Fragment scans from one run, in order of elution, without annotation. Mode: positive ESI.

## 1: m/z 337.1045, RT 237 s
(133.9711,160), (193.0819,141), (197.0121,141), (227.0535,156), (242.0344,153), (258.9656,164), (273.0355,206), (274.9579,149), (277.0406,141), (291.9876,175), (294.9901,153), (299.2195,141), (317.9796,172), (337.1065,999)

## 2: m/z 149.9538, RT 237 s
(91.1072,62), (105.9653,999), (107.9637,321), (109.0698,205), (112.9939,161), (131.9916,143), (132.0061,107), (139.9854,165), (147.0457,54)

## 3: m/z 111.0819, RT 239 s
(78.0004,261), (79.0200,125), (82.9985,96), (84.0150,45), (87.0056,999), (88.0060,127), (93.0699,61), (96.0113,395), (97.0110,143), (98.0084,74), (99.0165,272), (102.0275,54), (106.0157,110), (111.0804,336)

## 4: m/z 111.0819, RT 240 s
(78.0003,264), (81.9384,109), (83.0827,56), (83.9779,35), (83.9988,88), (84.1111,33), (87.0056,999), (93.0207,88), (93.0695,42), (96.0091,370), (97.0100,82), (98.0310,56), (99.0203,106), (111.0810,102)

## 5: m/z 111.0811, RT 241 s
(78.0036,124), (82.9970,117), (84.0179,237), (87.0053,999), (88.0225,164), (91.0564,117), (93.0218,134), (93.0726,147), (96.0109,902), (97.0106,264), (97.9306,110), (99.0144,398), (107.1350,180), (111.0834,551)

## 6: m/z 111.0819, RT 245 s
(82.9824,94), (87.0056,999), (88.0059,181), (88.0546,88), (88.9845,88), (90.9876,73), (93.0229,334), (96.0091,478), (97.0109,92), (98.9896,75), (99.0145,507), (100.0265,94), (105.0143,113), (106.0166,177)

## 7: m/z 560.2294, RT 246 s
(155.0694,223), (167.9404,160), (171.0304,131), (189.0860,183), (251.8468,167), (305.1638,174), (405.4248,170), (413.9842,134), (424.9948,147), (453.3289,144), (527.8923,138), (543.3224,141), (545.5429,157), (560.2299,999)

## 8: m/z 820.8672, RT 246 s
(118.0882,185), (129.1031,300), (175.1050,285), (177.0880,117), (189.0896,207), (205.0824,168), (268.1277,151), (334.1316,151), (622.4642,144), (627.0368,119), (651.0351,122), (712.8268,122), (811.8732,185), (820.8676,999)

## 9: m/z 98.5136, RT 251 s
(87.0047,999), (88.0058,203), (89.9398,116), (96.0113,821)

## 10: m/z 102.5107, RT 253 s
(77.0197,32), (78.9867,41), (79.0197,630), (88.0247,999), (97.0301,688)

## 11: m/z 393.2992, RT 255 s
(86.1009,137), (120.0795,137), (131.0040,400), (159.0156,248), (167.0432,137), (170.9060,137), (240.9529,179), (254.0258,153), (270.0151,153), (327.9077,153), (351.8531,141), (370.2052,153), (391.1891,172), (393.3021,999)

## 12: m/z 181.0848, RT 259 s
(97.9700,226), (112.9552,113), (113.9651,177), (123.0443,244), (124.0514,116), (138.0620,116), (139.9224,226), (140.9690,134), (141.9592,317), (150.9543,209), (153.0036,119), (159.9716,264), (177.9770,174), (181.0837,999)

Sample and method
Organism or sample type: Mus musculus
Acquired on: maXis 4G
Study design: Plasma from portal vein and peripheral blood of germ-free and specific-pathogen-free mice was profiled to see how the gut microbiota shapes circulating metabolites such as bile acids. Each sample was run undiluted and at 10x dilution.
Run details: material: portal vein blood plasma; dose: 10x dilution; extract: methanol; setting: germ-free
Data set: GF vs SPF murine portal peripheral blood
